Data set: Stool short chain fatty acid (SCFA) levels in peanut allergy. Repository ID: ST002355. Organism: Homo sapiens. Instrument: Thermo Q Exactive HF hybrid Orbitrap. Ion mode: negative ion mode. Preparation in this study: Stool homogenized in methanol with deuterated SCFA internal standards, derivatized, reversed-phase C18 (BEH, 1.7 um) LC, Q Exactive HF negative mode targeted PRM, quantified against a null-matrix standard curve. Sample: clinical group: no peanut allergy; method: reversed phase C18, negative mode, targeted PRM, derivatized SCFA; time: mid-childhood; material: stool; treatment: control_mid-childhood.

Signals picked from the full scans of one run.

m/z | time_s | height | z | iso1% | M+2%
178.9485 | 635 | 5.3e4 | - | - | -
495.3186 | 636 | 4.4e4 | 1 | 28 | -
270.0889 | 636 | 2.8e4 | - | - | -
351.1244 | 636 | 3.1e4 | 1 | 27 | -
227.1289 | 637 | 3.0e4 | 1 | 18 | -
262.1201 | 639 | 5.5e4 | 1 | 13 | -
284.1045 | 639 | 3.6e4 | 1 | 19 | -
261.1892 | 640 | 4.7e4 | 1 | 17 | -
226.9973 | 641 | 3.1e4 | - | - | -
170.9437 | 643 | 5.8e4 | - | - | -
208.0726 | 643 | 4.6e4 | - | - | -
173.9257 | 644 | 5.5e4 | - | - | -
170.9437 | 645 | 5.2e4 | - | - | -
226.9974 | 645 | 3.2e4 | - | - | -
250.1200 | 645 | 2.7e5 | 1 | 13 | -
170.9437 | 646 | 6.3e4 | - | - | -
216.9657 | 647 | 1.4e5 | 1 | 7 | 34
199.0762 | 647 | 5.9e4 | 1 | 14 | -
226.9974 | 648 | 3.1e4 | - | - | -
170.9437 | 649 | 6.0e4 | - | - | -
170.9437 | 650 | 5.5e4 | - | - | -
236.0678 | 651 | 9.4e4 | 1 | 11 | -
193.0867 | 652 | 6.7e4 | - | - | -
226.9974 | 652 | 3.0e4 | - | - | -
447.1353 | 654 | 6.3e4 | 1 | 24 | -
170.9437 | 655 | 5.4e4 | - | - | -
243.1604 | 655 | 1.0e5 | 1 | 16 | -
226.9974 | 655 | 2.8e4 | - | - | -
335.0528 | 657 | 4.2e4 | - | - | -
206.0570 | 658 | 1.1e5 | - | - | -
